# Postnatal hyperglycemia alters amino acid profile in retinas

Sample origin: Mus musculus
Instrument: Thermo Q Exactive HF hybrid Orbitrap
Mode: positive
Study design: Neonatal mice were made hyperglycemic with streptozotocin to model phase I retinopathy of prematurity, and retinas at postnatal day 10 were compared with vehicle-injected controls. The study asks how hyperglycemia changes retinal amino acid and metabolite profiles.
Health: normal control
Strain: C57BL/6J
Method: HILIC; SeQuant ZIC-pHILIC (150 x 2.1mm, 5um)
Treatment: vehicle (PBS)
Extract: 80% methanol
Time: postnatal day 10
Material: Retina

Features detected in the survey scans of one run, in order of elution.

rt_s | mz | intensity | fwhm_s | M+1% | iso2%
151 | 463.130 | 1.4e5 | 17 | - | -
151 | 590.426 | 6.3e4 | 11 | - | -
151 | 384.772 | 5.8e4 | 13 | - | -
151 | 599.390 | 5.0e4 | 10 | - | -
151 | 440.410 | 4.6e4 | 8 | - | -
151 | 692.523 | 4.6e4 | 11 | - | -
152 | 678.507 | 4.3e5 | 24 | 47 | -
152 | 780.554 | 4.2e5 | 23 | 59 | -
152 | 756.554 | 3.7e5 | 25 | 46 | -
152 | 480.157 | 3.6e5 | 19 | - | -
152 | 804.554 | 3.1e5 | 21 | - | -
152 | 364.357 | 3.0e5 | 18 | 32 | -
152 | 389.111 | 2.8e5 | 17 | 22 | 19
152 | 452.321 | 2.8e5 | 17 | 26 | -
152 | 565.315 | 2.6e5 | 17 | 42 | -
152 | 362.341 | 2.5e5 | 18 | - | -
152 | 830.569 | 2.1e5 | 20 | 50 | -
152 | 766.537 | 1.8e5 | 25 | - | -
152 | 371.101 | 1.8e5 | 17 | - | -
152 | 406.138 | 1.7e5 | 15 | - | -
152 | 720.554 | 1.6e5 | 23 | 62 | -
152 | 453.405 | 1.4e5 | 17 | - | -
152 | 440.315 | 1.3e5 | 17 | - | -
152 | 336.326 | 1.3e5 | 21 | - | -
152 | 570.457 | 1.2e5 | 14 | - | -
152 | 387.279 | 1.1e5 | 13 | - | -
152 | 425.373 | 1.1e5 | 17 | - | -
152 | 397.378 | 8.9e4 | 15 | - | -
152 | 634.452 | 8.2e4 | 12 | - | -
152 | 482.153 | 8.2e4 | 20 | - | -
152 | 774.600 | 8.1e4 | 16 | - | -
152 | 346.274 | 8.1e4 | 19 | - | -
152 | 614.484 | 7.9e4 | 13 | - | -
152 | 477.296 | 7.5e4 | 20 | - | -
152 | 745.557 | 6.4e4 | 16 | - | -
152 | 546.400 | 6.1e4 | 17 | - | -
152 | 716.523 | 4.9e4 | 16 | - | -
152 | 340.357 | 4.5e4 | 10 | - | -
152 | 767.578 | 4.2e4 | 15 | - | -
154 | 310.310 | 4.2e5 | 19 | 20 | -
154 | 354.336 | 3.9e5 | 17 | 24 | -
154 | 330.327 | 3.4e5 | 18 | - | -
154 | 347.248 | 3.0e5 | 17 | 27 | -
154 | 352.320 | 2.9e5 | 18 | 31 | -
154 | 466.175 | 2.6e5 | 15 | 17 | -
154 | 327.231 | 2.5e5 | 15 | 30 | -
154 | 356.352 | 2.1e5 | 19 | 24 | -
154 | 223.063 | 2.0e5 | 22 | - | -
154 | 283.161 | 1.8e5 | 17 | 40 | -
154 | 297.082 | 1.6e5 | 17 | - | -
154 | 811.668 | 1.4e5 | 28 | 51 | -
154 | 755.542 | 1.4e5 | 28 | - | -
154 | 814.687 | 1.4e5 | 33 | - | -
154 | 285.221 | 1.3e5 | 19 | - | -
154 | 399.250 | 1.2e5 | 14 | - | -
154 | 360.326 | 1.2e5 | 14 | - | -
154 | 482.405 | 1.1e5 | 15 | - | -
154 | 438.378 | 1.0e5 | 19 | - | -
154 | 728.522 | 1.0e5 | 27 | - | -
154 | 328.215 | 1.0e5 | 12 | - | -
154 | 386.196 | 9.9e4 | 15 | - | -
154 | 528.410 | 8.8e4 | 18 | - | -
154 | 572.437 | 8.7e4 | 12 | - | -
154 | 355.368 | 8.7e4 | 27 | - | -
154 | 468.191 | 8.6e4 | 10 | - | -
154 | 421.284 | 8.2e4 | 22 | - | -
154 | 468.389 | 7.7e4 | 17 | - | -
154 | 512.415 | 7.0e4 | 13 | - | -
154 | 449.265 | 6.6e4 | 17 | - | -
154 | 342.336 | 6.5e4 | 13 | - | -
154 | 329.247 | 6.4e4 | 8 | - | -
154 | 190.071 | 6.3e4 | 11 | - | -
154 | 315.308 | 6.1e4 | 12 | - | -
154 | 769.592 | 5.6e4 | 15 | - | -
154 | 674.505 | 5.3e4 | 8 | - | -
154 | 678.479 | 5.2e4 | 13 | - | -
154 | 722.506 | 5.1e4 | 11 | - | -
154 | 420.311 | 5.0e4 | 10 | - | -
154 | 772.584 | 4.1e4 | 16 | - | -
156 | 101.060 | 2.9e5 | 23 | - | -
156 | 308.294 | 2.0e5 | 19 | - | -
156 | 405.290 | 1.9e5 | 15 | 31 | -
156 | 332.119 | 1.6e5 | 15 | - | -
156 | 472.178 | 1.2e5 | 17 | - | -
156 | 430.243 | 9.6e4 | 17 | - | -
156 | 379.238 | 8.8e4 | 18 | - | -
156 | 378.248 | 7.9e4 | 14 | - | -
156 | 424.363 | 7.7e4 | 14 | - | -
156 | 369.347 | 6.8e4 | 12 | - | -
156 | 256.850 | 6.5e4 | 20 | - | -
156 | 364.284 | 5.3e4 | 9 | - | -
156 | 420.332 | 5.3e4 | 17 | - | -
157 | 307.190 | 4.5e5 | 14 | 17 | -
157 | 295.226 | 2.7e5 | 15 | - | -
157 | 279.159 | 2.3e5 | 17 | - | -
157 | 282.279 | 2.1e5 | 17 | - | -
157 | 320.258 | 2.1e5 | 17 | - | -
157 | 550.233 | 2.0e5 | 19 | 27 | -
157 | 350.305 | 1.8e5 | 19 | - | -
157 | 348.289 | 1.4e5 | 18 | - | -
